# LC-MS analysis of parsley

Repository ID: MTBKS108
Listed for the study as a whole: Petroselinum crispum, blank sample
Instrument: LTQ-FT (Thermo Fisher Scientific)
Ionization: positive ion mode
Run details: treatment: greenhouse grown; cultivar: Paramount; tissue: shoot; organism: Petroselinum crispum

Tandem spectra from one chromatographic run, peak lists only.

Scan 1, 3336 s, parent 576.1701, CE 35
394.992|100; 557.527|12; 558.450|40

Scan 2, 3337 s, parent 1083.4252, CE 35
372.989|11; 433.077|10; 519.189|43; 561.288|7; 673.537|9; 681.183|12; 835.584|8; 855.535|6; 903.100|9; 921.242|100; 932.005|8; 967.053|4; 1039.292|12

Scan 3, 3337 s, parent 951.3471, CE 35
271.055|38; 272.005|10; 432.973|8; 434.088|5; 519.137|81; 520.168|100; 685.638|5; 686.434|7; 703.234|4; 704.325|13; 933.682|4; 934.337|21

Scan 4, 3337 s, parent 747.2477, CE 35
271.075|100; 433.043|61; 585.341|11

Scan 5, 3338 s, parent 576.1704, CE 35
395.127|100; 557.228|6; 558.444|40

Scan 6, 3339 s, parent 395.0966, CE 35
118.974|5; 146.970|100; 165.055|4; 230.985|4; 291.086|12; 377.095|13

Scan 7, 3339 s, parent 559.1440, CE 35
183.208|10; 271.060|18; 310.982|26; 312.187|100; 345.721|9; 348.119|12; 401.362|12; 420.062|23; 428.026|12; 464.701|11; 490.587|10; 497.842|15; 498.896|11; 515.474|13; 524.151|19; 541.343|30; 542.229|65; 551.229|14

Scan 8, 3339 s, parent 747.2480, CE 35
271.031|100; 433.013|57; 585.181|10

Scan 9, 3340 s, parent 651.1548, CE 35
271.067|100; 272.167|79; 433.125|4; 434.124|4; 476.200|5; 519.063|37; 520.120|74; 565.087|4; 566.181|9

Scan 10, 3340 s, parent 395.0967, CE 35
118.926|5; 147.003|100; 165.105|4; 231.107|3; 291.170|13; 377.184|11

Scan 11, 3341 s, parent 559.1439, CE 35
185.125|13; 205.910|13; 239.843|22; 259.265|17; 265.083|14; 271.250|22; 311.208|38; 312.154|48; 329.291|22; 387.205|19; 407.353|15; 435.417|15; 460.273|18; 500.998|19; 515.362|26; 516.484|15; 541.435|38; 542.312|100

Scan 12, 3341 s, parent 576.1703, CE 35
231.204|8; 360.043|15; 387.804|8; 395.209|34; 396.150|100; 414.070|13; 479.319|9; 495.772|13; 503.249|12; 516.113|19; 519.127|13; 533.509|29; 541.264|21; 542.415|10; 545.499|12; 553.477|8; 558.536|12; 559.334|87

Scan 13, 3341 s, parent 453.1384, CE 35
146.977|100; 147.947|62; 164.941|5; 165.980|3; 187.024|4; 255.159|3; 256.075|4; 272.001|3; 290.001|4; 291.219|48; 292.144|68; 309.018|6; 310.083|17; 351.139|4; 352.117|11; 417.848|10; 435.360|6; 436.111|40

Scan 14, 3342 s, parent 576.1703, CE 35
280.324|10; 281.266|7; 301.228|20; 394.928|60; 396.064|100; 410.270|10; 413.354|13; 414.378|7; 443.210|8; 469.557|12; 494.348|8; 516.410|18; 533.442|13; 541.384|12; 553.065|9; 558.196|10; 559.357|82; 568.510|10

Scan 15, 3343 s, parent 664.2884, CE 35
353.141|13; 371.250|6; 499.335|4; 517.204|31; 535.175|100; 571.326|7; 589.260|27; 628.327|11; 646.196|33

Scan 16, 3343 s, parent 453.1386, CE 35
144.920|5; 146.914|100; 147.916|89; 165.006|9; 166.049|7; 232.043|6; 271.003|6; 272.148|7; 289.953|6; 291.105|54; 292.123|99; 309.054|11; 310.177|20; 350.986|6; 352.106|6; 418.224|8; 435.448|5; 436.156|36

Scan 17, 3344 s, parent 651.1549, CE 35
271.068|100; 272.140|92; 404.242|3; 433.066|3; 434.048|6; 476.120|6; 519.221|39; 520.125|80; 566.014|10

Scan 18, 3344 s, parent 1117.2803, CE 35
341.051|18; 434.092|11; 449.281|12; 541.223|10; 557.388|20; 570.931|6; 599.089|51; 617.110|100; 724.569|12; 775.252|13; 779.325|8; 826.267|6; 833.407|25; 846.479|23; 937.886|11; 983.258|12; 1073.681|15; 1099.644|17

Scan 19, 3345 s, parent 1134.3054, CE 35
450.269|30; 519.168|22; 918.760|49; 957.546|35; 972.375|30; 980.656|77; 1018.402|100; 1117.048|32

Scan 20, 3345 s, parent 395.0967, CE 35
118.954|5; 126.925|3; 146.931|100; 147.916|73; 165.034|4; 231.115|3; 291.049|5; 292.122|15; 377.160|5; 378.106|21

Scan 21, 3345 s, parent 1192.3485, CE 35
536.344|88; 895.941|100; 1175.229|96

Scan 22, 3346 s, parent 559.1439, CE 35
213.021|29; 312.385|15; 348.863|20; 375.118|14; 380.981|14; 395.147|74; 397.231|27; 398.224|28; 399.291|21; 447.504|18; 486.111|17; 494.811|78; 499.022|25; 503.108|20; 529.021|22; 533.525|17; 542.417|23; 543.150|100

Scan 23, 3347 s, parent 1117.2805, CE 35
341.118|18; 398.103|8; 491.332|7; 585.186|15; 617.139|100; 848.067|9; 900.384|11; 941.542|12

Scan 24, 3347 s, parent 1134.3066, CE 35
449.924|87; 603.125|53; 604.103|94; 714.364|100; 1018.603|38

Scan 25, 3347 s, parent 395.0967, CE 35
119.013|4; 126.941|3; 146.941|100; 147.957|53; 164.998|4; 291.093|9; 292.193|12; 377.332|8; 378.220|13

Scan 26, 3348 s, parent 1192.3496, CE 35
1148.187|100

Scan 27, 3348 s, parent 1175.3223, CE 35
685.237|100; 1113.609|56

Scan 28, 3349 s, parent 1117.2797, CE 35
405.227|23; 432.117|17; 523.197|10; 556.384|16; 586.059|17; 598.896|28; 600.174|21; 617.235|69; 618.234|100; 661.544|7; 848.778|7; 937.119|12; 956.476|28; 1099.859|13

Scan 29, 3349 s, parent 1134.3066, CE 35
396.389|29; 586.043|62; 587.209|100; 604.309|62; 605.536|25; 643.342|32; 669.817|61; 742.176|20; 767.747|36; 863.491|94; 864.399|51; 951.687|38; 955.169|32; 1018.895|52; 1049.363|48; 1099.257|66; 1116.456|66

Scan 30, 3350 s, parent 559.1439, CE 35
191.217|14; 271.066|14; 382.250|17; 395.123|99; 415.142|20; 429.080|13; 433.331|15; 437.204|28; 456.370|15; 478.701|16; 517.376|38; 519.071|14; 525.035|18; 533.428|12; 542.497|100; 543.210|76; 544.348|16; 551.718|25

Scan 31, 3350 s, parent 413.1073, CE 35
201.069|19; 203.254|16; 271.142|13; 281.055|62; 294.274|20; 323.346|19; 326.756|24; 333.285|86; 353.302|15; 362.828|14; 366.148|26; 370.355|23; 381.448|60; 385.209|35; 394.294|100; 395.096|41; 399.112|16; 410.137|16

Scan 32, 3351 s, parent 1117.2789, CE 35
448.010|15; 450.073|12; 468.481|8; 556.247|9; 588.353|25; 599.253|11; 600.231|17; 617.255|100; 618.202|85; 1081.670|13

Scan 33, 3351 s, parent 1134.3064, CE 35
603.480|27; 605.490|36; 834.304|16; 887.110|34; 911.227|79; 1006.641|100; 1045.316|18; 1083.623|21; 1091.642|36; 1117.286|28

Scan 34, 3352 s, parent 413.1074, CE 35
206.923|12; 233.226|16; 251.198|12; 309.018|13; 314.691|8; 322.892|29; 326.979|8; 339.982|39; 347.318|27; 350.762|7; 355.318|7; 366.355|20; 368.932|15; 371.380|81; 377.073|20; 385.089|45; 394.405|74; 395.368|100

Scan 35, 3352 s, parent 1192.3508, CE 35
1131.619|78; 1147.483|100; 1149.146|44

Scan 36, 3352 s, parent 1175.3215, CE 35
907.812|26; 993.836|42; 1010.694|27; 1157.333|100

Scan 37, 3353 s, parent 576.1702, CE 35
255.107|5; 395.010|100; 396.151|32; 397.097|38; 405.188|7; 414.111|19; 474.139|4; 487.122|13; 496.160|60; 511.273|3; 513.223|4; 535.218|10; 552.960|7; 559.397|22; 560.502|78; 561.344|6

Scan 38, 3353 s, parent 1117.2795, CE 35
450.188|44; 588.120|81; 601.424|23; 617.307|50; 618.135|100; 619.609|26; 775.585|53; 827.372|17; 906.567|26; 971.254|24; 1101.607|43

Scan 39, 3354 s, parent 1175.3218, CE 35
734.217|16; 759.584|19; 846.982|24; 935.045|100; 972.545|46; 1113.614|14

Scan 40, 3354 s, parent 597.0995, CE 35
389.147|9; 432.994|27; 511.125|17; 553.173|100

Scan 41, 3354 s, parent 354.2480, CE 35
103.024|44; 129.028|10; 133.046|4; 147.018|74; 172.979|10; 190.798|22; 216.973|4; 234.819|7; 249.228|5; 260.299|3; 278.307|7; 279.099|6; 318.263|5; 326.398|5; 327.233|4; 336.194|100; 337.127|80; 339.804|6

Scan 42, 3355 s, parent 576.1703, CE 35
255.094|6; 323.006|4; 377.085|3; 395.035|100; 395.972|18; 397.087|36; 414.069|24; 474.250|6; 487.062|17; 496.159|59; 535.079|5; 543.121|3; 553.199|3; 559.532|13; 560.573|68

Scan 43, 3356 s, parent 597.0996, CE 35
389.145|6; 433.013|36; 511.116|17; 553.117|100; 578.424|4; 579.330|5

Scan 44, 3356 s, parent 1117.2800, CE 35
405.453|23; 465.168|21; 589.310|52; 600.905|32; 617.176|68; 618.330|56; 619.290|57; 915.380|100; 939.304|77; 967.637|40; 1083.543|63; 1100.549|55; 1101.324|91

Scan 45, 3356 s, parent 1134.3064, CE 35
535.236|36; 669.397|43; 770.242|51; 876.335|43; 888.260|100; 970.600|87; 974.229|51; 1004.535|72; 1016.431|92; 1092.401|89; 1118.189|81; 1124.046|98

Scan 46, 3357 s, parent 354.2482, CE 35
103.004|42; 129.114|23; 133.080|5; 147.016|58; 172.994|16; 190.974|18; 260.730|3; 278.890|6; 326.825|3; 336.398|100; 337.275|38

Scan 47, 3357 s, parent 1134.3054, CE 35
460.246|30; 826.229|40; 876.368|73; 939.008|39; 1099.616|100

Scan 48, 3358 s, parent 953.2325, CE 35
271.226|37; 343.165|31; 487.186|32; 520.823|67; 552.120|86; 705.003|82; 773.097|42; 777.296|64; 865.079|100; 872.719|21; 876.165|52; 877.709|17; 886.892|67

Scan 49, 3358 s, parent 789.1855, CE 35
231.002|17; 255.161|13; 273.112|12; 287.123|24; 288.986|9; 359.040|10; 376.981|25; 395.132|100; 424.492|11; 425.097|21; 541.096|17; 607.165|34; 625.037|30; 685.134|21; 727.113|36; 752.613|12; 753.218|60; 770.926|42

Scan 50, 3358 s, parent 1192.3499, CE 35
470.964|41; 738.077|38; 838.853|100; 908.154|64; 1175.056|80

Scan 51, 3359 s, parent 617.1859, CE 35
221.007|6; 273.209|10; 289.247|6; 331.338|5; 342.834|7; 432.073|6; 465.969|7; 537.748|11; 544.997|7; 553.718|6; 557.075|13; 559.434|5; 560.285|5; 575.370|11; 583.084|12; 585.446|6; 601.410|100; 609.790|8

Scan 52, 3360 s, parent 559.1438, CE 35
197.177|8; 253.039|11; 255.146|9; 293.168|17; 311.091|8; 341.045|7; 346.146|9; 375.423|8; 377.286|13; 395.110|100; 432.203|7; 439.229|7; 455.120|37; 515.355|19; 522.760|10; 540.419|38; 541.290|69; 543.266|12

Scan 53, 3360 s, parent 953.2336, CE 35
434.019|21; 520.436|100; 521.253|37; 527.510|23; 553.299|22; 643.488|40; 662.546|80; 716.732|22; 732.102|38; 776.500|52; 789.226|51; 790.827|55; 821.036|23; 876.406|38; 908.990|70; 909.592|23; 934.478|98; 938.399|42

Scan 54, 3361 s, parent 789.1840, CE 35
231.002|18; 255.159|13; 287.150|37; 288.045|35; 289.116|13; 291.171|7; 338.885|8; 377.153|16; 395.171|100; 425.159|27; 541.137|18; 606.897|14; 625.203|16; 685.108|35; 727.234|42; 752.952|50; 770.808|41; 771.551|7

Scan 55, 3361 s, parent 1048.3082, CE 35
424.220|60; 575.244|26; 713.263|100; 721.319|34; 738.296|21; 739.360|53; 760.430|17; 761.581|23; 800.475|19; 854.344|57; 868.469|69; 871.310|34; 886.334|99; 916.282|43; 919.162|26; 1003.091|34; 1012.319|37

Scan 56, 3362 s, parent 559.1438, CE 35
290.969|5; 293.150|12; 311.160|27; 334.107|5; 340.256|9; 359.237|5; 395.122|100; 397.357|6; 439.984|7; 455.066|22; 481.481|5; 499.259|8; 513.568|6; 515.539|8; 540.079|10; 540.811|18; 541.492|13; 542.409|5

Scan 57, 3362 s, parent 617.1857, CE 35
271.035|5; 287.094|4; 300.965|8; 369.282|3; 425.511|7; 434.848|6; 436.030|5; 446.117|6; 452.138|4; 514.988|5; 555.275|5; 569.273|24; 573.318|24; 580.891|7; 582.337|3; 589.315|9; 599.261|100; 600.228|7

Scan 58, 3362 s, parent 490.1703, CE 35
146.997|54; 271.110|46; 272.118|83; 308.209|4; 308.917|100; 342.166|11; 343.277|34; 472.191|17; 473.187|44

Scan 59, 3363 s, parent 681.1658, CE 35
286.026|10; 301.075|100; 433.207|3; 463.038|5; 549.094|54; 595.127|6

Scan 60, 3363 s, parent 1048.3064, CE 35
479.293|52; 692.740|20; 831.329|38; 854.395|14; 868.233|51; 869.781|23; 896.975|15; 916.461|32; 980.621|28; 1004.296|11; 1012.334|48; 1030.404|100
